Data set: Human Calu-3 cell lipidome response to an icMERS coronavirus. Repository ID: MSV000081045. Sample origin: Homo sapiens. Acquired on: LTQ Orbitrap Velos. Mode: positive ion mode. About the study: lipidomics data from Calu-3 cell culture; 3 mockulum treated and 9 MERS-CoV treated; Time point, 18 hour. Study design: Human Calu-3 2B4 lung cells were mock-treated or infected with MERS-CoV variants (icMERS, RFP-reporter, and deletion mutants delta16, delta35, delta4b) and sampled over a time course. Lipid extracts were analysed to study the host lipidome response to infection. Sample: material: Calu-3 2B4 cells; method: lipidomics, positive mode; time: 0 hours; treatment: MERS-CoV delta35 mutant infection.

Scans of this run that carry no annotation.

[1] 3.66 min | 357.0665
[
198.096 [100%]
269.029 [41%]
313.158 [26%]
181.184 [25%]
182.038 [23%]
267.043 [15%]
339.293 [12%]
253.162 [10%]
286.986 [5%]
291.364 [4%]
329.206 [3%]
267.931 [3%]
254.109 [3%]
343.099 [2%]
]

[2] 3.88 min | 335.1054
[
159.954 [100%]
175.992 [65%]
216.928 [53%]
317.154 [40%]
203.103 [18%]
303.126 [8%]
220.056 [6%]
262.174 [5%]
289.211 [5%]
253.054 [4%]
272.122 [4%]
213.076 [4%]
318.341 [4%]
291.114 [3%]
]

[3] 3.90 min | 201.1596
[
74.039 [100%]
137.986 [65%]
156.061 [31%]
168.102 [28%]
102.004 [13%]
123.028 [12%]
173.123 [11%]
183.134 [8%]
184.168 [8%]
58.072 [6%]
112.080 [6%]
145.040 [5%]
171.115 [5%]
128.021 [2%]
]

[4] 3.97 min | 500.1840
[
483.324 [100%]
369.216 [84%]
482.242 [78%]
335.228 [65%]
441.116 [51%]
456.202 [50%]
491.886 [45%]
415.148 [41%]
247.258 [38%]
455.508 [37%]
193.117 [35%]
352.246 [34%]
288.346 [33%]
402.411 [29%]
]

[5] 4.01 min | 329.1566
[
255.078 [100%]
196.984 [44%]
182.948 [26%]
137.006 [24%]
253.042 [15%]
195.059 [12%]
180.972 [12%]
122.954 [10%]
269.182 [8%]
311.128 [8%]
312.206 [7%]
250.979 [6%]
138.090 [4%]
138.967 [4%]
]

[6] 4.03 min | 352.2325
[
334.278 [100%]
289.058 [96%]
113.068 [65%]
97.019 [53%]
255.223 [31%]
98.976 [30%]
101.069 [26%]
123.038 [21%]
271.088 [17%]
131.044 [16%]
170.990 [15%]
278.157 [15%]
111.074 [12%]
125.128 [12%]
]

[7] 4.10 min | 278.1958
[
215.063 [100%]
261.157 [39%]
260.197 [25%]
129.096 [17%]
181.207 [10%]
204.205 [8%]
123.079 [8%]
243.131 [8%]
125.023 [8%]
166.120 [7%]
136.985 [6%]
193.107 [6%]
262.214 [5%]
205.149 [4%]
]

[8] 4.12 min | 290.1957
[
273.093 [100%]
227.122 [19%]
272.193 [14%]
255.145 [12%]
245.163 [10%]
169.134 [8%]
74.108 [7%]
171.092 [7%]
126.852 [6%]
233.180 [5%]
159.084 [4%]
258.154 [3%]
249.163 [3%]
167.106 [3%]
]

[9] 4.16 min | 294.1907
[
231.095 [100%]
276.202 [95%]
101.016 [79%]
277.186 [40%]
181.038 [40%]
220.203 [37%]
121.088 [34%]
122.990 [28%]
237.185 [25%]
249.066 [22%]
236.195 [19%]
230.057 [18%]
131.098 [15%]
157.096 [12%]
]

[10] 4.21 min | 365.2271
[
347.264 [100%]
319.367 [33%]
348.292 [29%]
302.187 [27%]
252.166 [21%]
225.232 [20%]
301.318 [19%]
268.290 [17%]
305.161 [14%]
307.205 [14%]
124.065 [13%]
277.122 [12%]
194.985 [12%]
309.170 [12%]
]

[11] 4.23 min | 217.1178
[
199.102 [100%]
173.119 [83%]
155.104 [68%]
161.192 [26%]
175.138 [26%]
98.100 [12%]
189.101 [12%]
157.093 [10%]
113.144 [8%]
111.058 [8%]
187.175 [7%]
133.061 [7%]
176.110 [7%]
159.089 [5%]
]

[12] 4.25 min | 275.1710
[
258.129 [100%]
257.124 [89%]
201.165 [31%]
240.142 [31%]
217.215 [18%]
229.152 [12%]
203.077 [12%]
233.189 [12%]
209.132 [11%]
205.129 [9%]
259.181 [8%]
175.077 [7%]
124.010 [7%]
212.152 [6%]
]

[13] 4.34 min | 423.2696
[
405.280 [100%]
302.230 [25%]
406.207 [19%]
365.208 [19%]
258.163 [19%]
347.272 [12%]
154.107 [9%]
137.095 [7%]
301.274 [6%]
369.412 [6%]
363.121 [5%]
359.429 [5%]
303.165 [4%]
329.228 [4%]
]

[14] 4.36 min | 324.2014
[
306.261 [100%]
307.291 [89%]
192.988 [87%]
265.178 [61%]
251.106 [59%]
279.169 [45%]
237.203 [31%]
267.067 [23%]
289.165 [21%]
184.954 [21%]
292.144 [18%]
165.177 [16%]
290.261 [15%]
207.120 [15%]
]

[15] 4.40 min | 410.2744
[
392.399 [100%]
329.207 [68%]
123.089 [68%]
347.111 [67%]
98.960 [43%]
141.049 [42%]
295.216 [38%]
365.245 [37%]
313.042 [36%]
165.059 [29%]
393.315 [27%]
157.036 [25%]
239.167 [22%]
97.094 [22%]
]

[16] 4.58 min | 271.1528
[
197.080 [100%]
253.212 [97%]
239.149 [64%]
139.103 [63%]
211.187 [36%]
183.032 [35%]
170.127 [23%]
254.201 [19%]
225.193 [18%]
181.077 [18%]
123.087 [16%]
113.054 [16%]
131.122 [15%]
243.097 [14%]
]

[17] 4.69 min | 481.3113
[
437.177 [100%]
405.233 [99%]
423.373 [65%]
369.184 [50%]
157.047 [34%]
463.285 [32%]
387.260 [30%]
181.065 [16%]
472.852 [14%]
295.210 [14%]
464.048 [13%]
421.231 [13%]
425.197 [12%]
407.360 [11%]
]

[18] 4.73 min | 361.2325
[
343.030 [100%]
253.036 [65%]
287.129 [60%]
229.136 [54%]
299.308 [46%]
181.131 [45%]
154.813 [44%]
269.200 [40%]
211.104 [34%]
195.090 [31%]
197.154 [30%]
251.141 [28%]
334.333 [27%]
198.075 [25%]
]

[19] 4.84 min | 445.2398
[
429.089 [100%]
371.195 [63%]
195.021 [56%]
253.123 [45%]
311.211 [42%]
313.282 [26%]
385.227 [22%]
181.021 [17%]
255.136 [10%]
237.121 [10%]
137.053 [9%]
427.174 [8%]
325.222 [8%]
239.054 [6%]
]

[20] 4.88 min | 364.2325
[
346.255 [100%]
112.959 [53%]
320.241 [48%]
290.293 [35%]
301.138 [26%]
111.092 [25%]
347.159 [23%]
319.281 [23%]
123.135 [19%]
292.340 [15%]
182.974 [11%]
307.229 [11%]
95.080 [9%]
251.214 [9%]
]

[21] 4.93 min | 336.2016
[
318.290 [100%]
273.177 [39%]
219.974 [30%]
319.304 [26%]
304.271 [15%]
301.285 [14%]
258.302 [14%]
291.290 [13%]
248.204 [12%]
162.170 [11%]
99.099 [11%]
249.153 [10%]
267.010 [10%]
101.066 [9%]
]

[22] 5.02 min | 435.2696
[
417.391 [100%]
322.974 [98%]
325.057 [65%]
426.328 [50%]
390.388 [40%]
426.949 [34%]
377.307 [33%]
372.302 [32%]
220.752 [30%]
389.333 [28%]
349.729 [23%]
315.307 [21%]
321.047 [19%]
210.951 [17%]
]

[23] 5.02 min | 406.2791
[
304.165 [100%]
322.176 [64%]
220.108 [10%]
113.059 [3%]
123.080 [2%]
99.043 [2%]
]

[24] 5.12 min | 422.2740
[
404.327 [100%]
359.215 [94%]
377.043 [68%]
325.269 [58%]
124.893 [45%]
123.037 [44%]
348.301 [40%]
341.134 [39%]
364.255 [31%]
113.118 [24%]
343.143 [24%]
110.949 [22%]
170.941 [22%]
405.129 [22%]
]

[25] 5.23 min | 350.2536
[
332.386 [100%]
333.387 [62%]
292.263 [61%]
308.260 [32%]
293.230 [27%]
251.285 [27%]
97.126 [22%]
266.225 [21%]
267.725 [20%]
306.668 [14%]
304.202 [13%]
269.085 [12%]
229.156 [12%]
99.109 [11%]
]

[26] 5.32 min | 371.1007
[
355.069 [100%]
285.009 [61%]
255.119 [61%]
266.998 [39%]
195.036 [23%]
239.125 [23%]
179.104 [22%]
297.167 [21%]
195.099 [20%]
123.041 [16%]
165.088 [16%]
183.063 [16%]
181.083 [14%]
137.057 [12%]
]

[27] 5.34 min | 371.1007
[
355.095 [100%]
353.341 [11%]
259.208 [11%]
255.225 [7%]
311.113 [5%]
129.025 [5%]
297.298 [5%]
197.151 [4%]
223.171 [4%]
326.390 [4%]
195.119 [3%]
239.120 [3%]
181.108 [3%]
329.318 [3%]
]

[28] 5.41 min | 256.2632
[
238.161 [100%]
239.169 [51%]
240.177 [22%]
214.958 [21%]
196.130 [18%]
154.042 [18%]
229.175 [18%]
211.112 [13%]
138.978 [13%]
220.217 [12%]
185.120 [10%]
174.098 [9%]
228.136 [8%]
226.216 [8%]
]

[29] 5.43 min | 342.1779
[
297.197 [100%]
324.329 [77%]
325.283 [54%]
279.234 [18%]
234.209 [16%]
301.080 [14%]
179.226 [13%]
262.983 [11%]
254.252 [11%]
139.073 [10%]
195.234 [10%]
163.154 [9%]
104.035 [9%]
242.193 [9%]
]

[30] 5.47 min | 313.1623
[
313.158 [100%]
197.078 [61%]
239.125 [56%]
123.041 [24%]
137.057 [20%]
271.167 [17%]
128.953 [15%]
165.088 [10%]
202.923 [7%]
177.087 [7%]
179.105 [7%]
310.913 [6%]
254.142 [6%]
170.846 [6%]
]

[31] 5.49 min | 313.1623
[
295.308 [100%]
239.102 [88%]
196.992 [65%]
136.980 [38%]
165.127 [29%]
195.120 [27%]
179.202 [27%]
123.067 [25%]
177.159 [24%]
253.213 [22%]
181.145 [20%]
235.166 [19%]
183.109 [18%]
213.239 [18%]
]

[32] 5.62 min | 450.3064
[
392.463 [100%]
433.279 [98%]
387.310 [97%]
405.327 [86%]
163.166 [43%]
432.253 [37%]
391.435 [34%]
123.075 [34%]
211.154 [30%]
369.303 [29%]
361.330 [25%]
441.855 [23%]
374.342 [21%]
181.160 [21%]
]

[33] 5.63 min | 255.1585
[
255.156 [100%]
237.185 [22%]
195.138 [13%]
237.148 [12%]
195.155 [11%]
219.136 [11%]
135.119 [9%]
154.086 [8%]
138.127 [8%]
123.041 [7%]
97.995 [7%]
234.016 [6%]
]

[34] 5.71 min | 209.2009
[
191.129 [100%]
122.993 [42%]
148.999 [40%]
165.054 [10%]
135.075 [9%]
163.046 [8%]
173.111 [8%]
151.056 [6%]
192.121 [6%]
136.981 [6%]
121.074 [5%]
167.110 [5%]
112.958 [5%]
139.046 [4%]
]

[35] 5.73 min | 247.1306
[
229.133 [100%]
219.221 [95%]
201.196 [31%]
149.074 [31%]
189.142 [28%]
203.186 [26%]
191.096 [25%]
205.242 [25%]
217.206 [19%]
151.138 [13%]
187.189 [12%]
230.133 [11%]
173.143 [10%]
190.018 [10%]
]

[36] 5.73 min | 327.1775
[
327.178 [100%]
98.984 [65%]
253.140 [30%]
174.992 [27%]
177.088 [14%]
195.099 [14%]
123.041 [10%]
235.130 [8%]
164.920 [7%]
295.152 [6%]
267.117 [6%]
211.094 [6%]
179.105 [5%]
267.152 [5%]
]

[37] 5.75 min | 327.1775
[
251.035 [100%]
253.216 [36%]
195.061 [33%]
309.176 [30%]
177.076 [22%]
235.168 [21%]
267.171 [17%]
175.064 [14%]
123.045 [12%]
239.141 [12%]
295.241 [11%]
269.156 [8%]
197.137 [7%]
281.126 [6%]
]

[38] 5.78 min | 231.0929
[
203.107 [100%]
149.060 [77%]
175.075 [76%]
203.070 [43%]
189.091 [41%]
175.112 [40%]
147.080 [35%]
189.126 [32%]
203.142 [21%]
213.127 [16%]
213.088 [15%]
131.042 [14%]
204.069 [14%]
222.182 [13%]
]

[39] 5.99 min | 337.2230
[
319.297 [100%]
320.240 [48%]
292.299 [34%]
277.185 [21%]
279.220 [20%]
291.180 [17%]
301.244 [15%]
263.200 [14%]
179.091 [7%]
193.063 [7%]
183.153 [6%]
237.192 [6%]
223.174 [6%]
235.119 [5%]
]

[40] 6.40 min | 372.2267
[
288.144 [100%]
356.076 [74%]
354.166 [37%]
327.187 [35%]
355.164 [30%]
289.181 [22%]
357.080 [9%]
328.277 [9%]
309.215 [8%]
253.110 [4%]
180.013 [3%]
270.124 [3%]
260.212 [3%]
213.092 [3%]
]

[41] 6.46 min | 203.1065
[
74.023 [100%]
155.148 [81%]
185.223 [49%]
161.131 [39%]
140.081 [30%]
175.213 [28%]
123.131 [20%]
133.112 [19%]
145.082 [15%]
112.960 [12%]
150.097 [12%]
170.053 [11%]
111.996 [9%]
131.040 [7%]
]

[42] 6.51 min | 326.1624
[
250.992 [100%]
308.137 [80%]
243.061 [30%]
309.138 [23%]
281.204 [21%]
219.022 [19%]
298.211 [19%]
267.153 [15%]
248.167 [11%]
285.000 [8%]
255.076 [8%]
127.065 [8%]
291.222 [8%]
280.215 [7%]
]

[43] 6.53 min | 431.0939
[
431.094 [100%]
274.098 [59%]
98.984 [21%]
275.102 [11%]
208.953 [11%]
181.065 [10%]
273.092 [7%]
210.950 [4%]
384.223 [3%]
257.095 [3%]
343.014 [3%]
128.953 [2%]
383.215 [2%]
361.026 [2%]
]

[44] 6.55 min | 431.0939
[
321.055 [100%]
318.976 [66%]
371.212 [31%]
413.312 [27%]
343.106 [22%]
311.223 [17%]
414.279 [15%]
384.260 [15%]
208.968 [14%]
385.277 [13%]
225.180 [12%]
320.387 [12%]
274.158 [12%]
357.357 [11%]
]

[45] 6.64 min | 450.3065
[
433.450 [100%]
432.420 [77%]
392.354 [47%]
372.217 [35%]
415.259 [32%]
330.262 [29%]
390.293 [28%]
387.293 [27%]
261.157 [27%]
141.152 [24%]
388.370 [24%]
352.263 [22%]
313.352 [20%]
391.240 [19%]
]

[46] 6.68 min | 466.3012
[
448.327 [100%]
419.364 [55%]
421.338 [46%]
407.024 [43%]
449.195 [38%]
408.246 [14%]
430.276 [12%]
381.244 [11%]
431.376 [10%]
422.383 [10%]
335.288 [9%]
390.188 [9%]
305.281 [8%]
157.034 [8%]
]

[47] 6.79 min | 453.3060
[
408.268 [100%]
390.219 [30%]
435.394 [12%]
372.277 [9%]
436.405 [7%]
210.151 [4%]
453.300 [3%]
395.229 [3%]
391.399 [2%]
]

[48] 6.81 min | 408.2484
[
292.196 [100%]
391.338 [49%]
363.257 [30%]
332.233 [25%]
390.278 [19%]
373.265 [18%]
360.319 [8%]
308.251 [7%]
293.096 [7%]
362.274 [7%]
361.308 [4%]
345.202 [4%]
306.194 [4%]
307.249 [3%]
]

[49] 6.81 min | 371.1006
[
326.162 [100%]
354.157 [37%]
285.009 [28%]
266.999 [17%]
355.069 [14%]
195.036 [12%]
116.968 [5%]
297.205 [4%]
281.050 [4%]
128.954 [3%]
239.161 [3%]
255.122 [2%]
183.061 [2%]
]

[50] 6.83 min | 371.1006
[
355.063 [100%]
326.165 [79%]
354.171 [57%]
288.186 [9%]
311.242 [9%]
353.247 [8%]
259.200 [6%]
297.243 [5%]
239.158 [4%]
255.186 [4%]
195.019 [3%]
]

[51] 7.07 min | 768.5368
[
485.202 [100%]
465.234 [89%]
670.486 [72%]
601.638 [46%]
670.344 [44%]
416.356 [43%]
183.084 [42%]
361.865 [40%]
178.931 [40%]
308.876 [39%]
173.098 [38%]
435.140 [37%]
288.947 [35%]
]

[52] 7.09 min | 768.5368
[
465.297 [100%]
485.243 [88%]
759.595 [74%]
750.907 [63%]
751.632 [58%]
742.071 [52%]
670.602 [51%]
208.010 [30%]
760.225 [29%]
738.420 [28%]
749.143 [27%]
393.271 [27%]
750.232 [26%]
376.185 [25%]
]

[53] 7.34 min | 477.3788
[
102.056 [100%]
376.319 [50%]
378.418 [35%]
377.373 [10%]
460.353 [4%]
421.373 [3%]
459.301 [2%]
468.884 [2%]
]

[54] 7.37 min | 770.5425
[
395.270 [100%]
465.386 [96%]
563.647 [69%]
683.457 [67%]
487.145 [53%]
734.701 [52%]
647.296 [51%]
708.522 [51%]
727.253 [44%]
752.577 [38%]
765.617 [38%]
651.464 [37%]
744.854 [36%]
394.245 [34%]
]

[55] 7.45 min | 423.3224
[
378.265 [100%]
377.263 [18%]
423.323 [4%]
]

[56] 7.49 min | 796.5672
[
765.398 [100%]
752.245 [91%]
361.358 [87%]
399.253 [84%]
754.035 [64%]
712.097 [59%]
398.236 [59%]
698.442 [55%]
611.694 [55%]
403.269 [52%]
723.729 [52%]
534.445 [51%]
778.633 [45%]
680.173 [41%]
]

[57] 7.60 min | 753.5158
[
377.262 [100%]
376.259 [51%]
378.265 [50%]
735.763 [5%]
508.825 [5%]
383.893 [5%]
283.073 [4%]
159.944 [4%]
181.973 [4%]
302.159 [4%]
507.338 [4%]
326.269 [4%]
196.963 [4%]
]

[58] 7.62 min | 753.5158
[
377.216 [100%]
378.231 [59%]
376.230 [56%]
]

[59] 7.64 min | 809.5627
[
434.178 [100%]
712.553 [60%]
765.214 [46%]
723.776 [38%]
785.754 [34%]
722.631 [29%]
773.587 [27%]
624.514 [27%]
782.662 [25%]
787.959 [22%]
603.718 [20%]
586.522 [20%]
433.210 [19%]
385.186 [17%]
]

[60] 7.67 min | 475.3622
[
376.259 [100%]
100.112 [49%]
475.360 [10%]
]

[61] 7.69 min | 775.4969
[
399.244 [100%]
398.241 [60%]
400.247 [56%]
]

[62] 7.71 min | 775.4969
[
399.234 [100%]
400.211 [61%]
398.221 [56%]
590.626 [2%]
]

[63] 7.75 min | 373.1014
[
357.066 [100%]
287.007 [53%]
313.197 [50%]
128.953 [42%]
302.170 [37%]
153.979 [22%]
139.156 [21%]
223.109 [21%]
]

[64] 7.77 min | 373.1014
[
357.109 [100%]
355.241 [18%]
328.954 [10%]
313.135 [9%]
356.248 [7%]
261.304 [6%]
315.308 [4%]
331.185 [4%]
327.368 [4%]
197.090 [3%]
294.166 [3%]
269.190 [3%]
211.123 [3%]
325.324 [3%]
]

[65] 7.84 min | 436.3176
[
377.311 [100%]
378.364 [26%]
376.408 [19%]
418.366 [17%]
391.311 [13%]
419.318 [13%]
324.984 [8%]
335.306 [6%]
323.081 [6%]
354.194 [6%]
362.238 [6%]
401.398 [5%]
375.309 [5%]
305.334 [5%]
]

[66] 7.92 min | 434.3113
[
376.326 [100%]
322.917 [14%]
416.326 [13%]
377.261 [3%]
324.928 [3%]
168.935 [2%]
350.921 [2%]
]

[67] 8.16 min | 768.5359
[
751.571 [100%]
393.286 [80%]
376.260 [35%]
679.307 [16%]
259.281 [15%]
629.326 [15%]
759.238 [13%]
752.206 [13%]
485.550 [8%]
750.444 [8%]
637.482 [7%]
489.227 [7%]
624.854 [7%]
683.517 [7%]
]

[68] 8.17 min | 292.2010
[
209.085 [100%]
210.127 [27%]
275.274 [20%]
274.248 [12%]
219.171 [4%]
]

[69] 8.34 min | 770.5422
[
563.873 [100%]
753.352 [67%]
752.459 [66%]
493.071 [60%]
486.344 [56%]
685.204 [52%]
466.326 [47%]
764.455 [39%]
395.328 [37%]
743.881 [34%]
491.427 [32%]
748.275 [29%]
686.326 [27%]
377.174 [26%]
]

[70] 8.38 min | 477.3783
[
102.040 [100%]
378.349 [45%]
376.345 [41%]
459.410 [22%]
460.344 [18%]
377.324 [16%]
421.398 [8%]
417.208 [8%]
469.124 [5%]
390.452 [5%]
364.359 [5%]
433.105 [3%]
391.894 [3%]
403.283 [3%]
]

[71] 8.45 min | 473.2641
[
456.300 [100%]
417.253 [79%]
415.207 [69%]
455.426 [44%]
389.091 [31%]
428.942 [27%]
410.395 [27%]
374.378 [25%]
428.296 [24%]
415.920 [22%]
436.362 [22%]
411.250 [21%]
371.153 [19%]
388.064 [18%]
]

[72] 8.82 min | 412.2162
[
412.217 [100%]
329.142 [1%]
338.144 [1%]
328.158 [1%]
]

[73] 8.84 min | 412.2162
[
412.212 [100%]
395.205 [5%]
394.297 [5%]
311.096 [3%]
351.138 [1%]
367.239 [1%]
329.292 [1%]
328.084 [1%]
181.939 [1%]
326.882 [1%]
371.159 [1%]
326.113 [1%]
370.231 [1%]
321.181 [1%]
]

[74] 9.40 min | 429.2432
[
412.217 [100%]
98.984 [59%]
341.017 [58%]
359.027 [38%]
208.953 [26%]
149.045 [18%]
147.065 [8%]
128.952 [7%]
342.018 [5%]
327.247 [5%]
313.011 [5%]
331.753 [5%]
119.993 [4%]
]

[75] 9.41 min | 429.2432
[
412.300 [100%]
341.090 [21%]
319.070 [19%]
411.432 [6%]
342.112 [6%]
359.159 [4%]
371.196 [3%]
209.013 [2%]
289.215 [2%]
369.280 [2%]
]

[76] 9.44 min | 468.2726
[
450.393 [100%]
451.392 [46%]
423.660 [29%]
410.906 [24%]
383.011 [23%]
409.137 [21%]
367.132 [20%]
408.106 [18%]
396.292 [13%]
365.282 [12%]
459.449 [11%]
466.288 [10%]
340.126 [9%]
388.170 [9%]
]

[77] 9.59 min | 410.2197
[
392.367 [100%]
393.308 [54%]
375.379 [38%]
357.352 [27%]
350.234 [22%]
402.094 [22%]
365.251 [15%]
318.702 [15%]
383.308 [14%]
336.384 [14%]
329.211 [12%]
351.165 [12%]
339.214 [12%]
366.126 [12%]
]

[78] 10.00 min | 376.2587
[
358.260 [100%]
293.270 [67%]
331.292 [53%]
359.274 [51%]
302.210 [37%]
]

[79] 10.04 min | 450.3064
[
392.293 [100%]
432.339 [15%]
433.289 [14%]
390.177 [10%]
391.253 [8%]
319.259 [5%]
405.389 [5%]
377.315 [5%]
306.055 [5%]
422.252 [4%]
434.399 [4%]
406.213 [4%]
407.135 [4%]
348.430 [4%]
]

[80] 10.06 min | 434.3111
[
416.312 [100%]
322.950 [89%]
417.135 [81%]
389.385 [78%]
320.992 [44%]
376.319 [39%]
425.388 [39%]
350.288 [34%]
398.399 [34%]
402.392 [32%]
391.991 [28%]
324.971 [22%]
332.280 [20%]
374.259 [18%]
]

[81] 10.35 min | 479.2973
[
392.318 [100%]
434.477 [18%]
461.225 [15%]
462.347 [14%]
471.293 [12%]
402.267 [10%]
420.750 [9%]
435.363 [7%]
403.815 [6%]
391.452 [6%]
373.330 [5%]
474.106 [5%]
381.269 [4%]
443.296 [4%]
]

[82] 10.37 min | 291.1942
[
273.136 [100%]
291.191 [84%]
207.053 [37%]
150.958 [24%]
233.231 [17%]
217.095 [15%]
221.188 [14%]
206.092 [14%]
123.052 [12%]
190.120 [12%]
149.054 [12%]
234.108 [12%]
177.158 [11%]
274.145 [11%]
]

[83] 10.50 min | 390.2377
[
306.222 [100%]
307.212 [27%]
362.398 [6%]
372.264 [5%]
223.134 [4%]
373.335 [4%]
289.335 [3%]
]

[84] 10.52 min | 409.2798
[
391.248 [100%]
392.309 [48%]
363.357 [20%]
373.338 [14%]
349.283 [12%]
350.915 [11%]
335.293 [10%]
311.258 [9%]
267.229 [9%]
331.335 [8%]
367.036 [8%]
235.043 [8%]
323.999 [7%]
206.960 [7%]
]

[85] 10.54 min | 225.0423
[
166.957 [100%]
105.033 [28%]
184.889 [22%]
209.029 [18%]
207.173 [12%]
197.097 [9%]
179.179 [7%]
95.085 [7%]
184.968 [5%]
193.001 [5%]
123.115 [5%]
114.033 [4%]
207.143 [3%]
]

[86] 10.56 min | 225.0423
[
207.207 [100%]
208.995 [25%]
179.187 [15%]
137.002 [11%]
165.074 [10%]
161.197 [9%]
189.202 [7%]
151.171 [7%]
105.006 [6%]
143.122 [5%]
133.143 [5%]
95.010 [5%]
123.082 [4%]
111.123 [4%]
]

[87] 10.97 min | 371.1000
[
355.091 [100%]
259.142 [11%]
353.196 [7%]
311.202 [3%]
329.163 [3%]
147.063 [2%]
129.004 [2%]
315.177 [2%]
]

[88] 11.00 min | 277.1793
[
277.177 [100%]
155.106 [55%]
221.117 [22%]
137.096 [14%]
149.060 [13%]
109.100 [7%]
95.085 [7%]
164.107 [5%]
169.159 [3%]
]

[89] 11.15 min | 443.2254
[
425.317 [100%]
369.288 [57%]
382.990 [49%]
343.305 [40%]
407.350 [32%]
426.401 [30%]
397.263 [29%]
359.078 [28%]
324.131 [25%]
381.312 [20%]
195.172 [19%]
357.173 [19%]
400.942 [18%]
355.266 [18%]
]

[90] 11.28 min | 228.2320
[
210.209 [100%]
211.221 [100%]
128.111 [49%]
170.195 [32%]
201.103 [24%]
200.098 [20%]
212.180 [16%]
92.935 [11%]
184.939 [11%]
171.214 [10%]
172.205 [8%]
155.131 [7%]
97.037 [7%]
168.152 [6%]
]

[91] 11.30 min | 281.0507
[
281.051 [100%]
264.241 [3%]
123.117 [3%]
263.236 [3%]
109.102 [2%]
104.992 [2%]
263.201 [2%]
245.224 [2%]
149.132 [2%]
147.119 [1%]
186.898 [1%]
196.786 [1%]
263.140 [1%]
156.979 [1%]
]
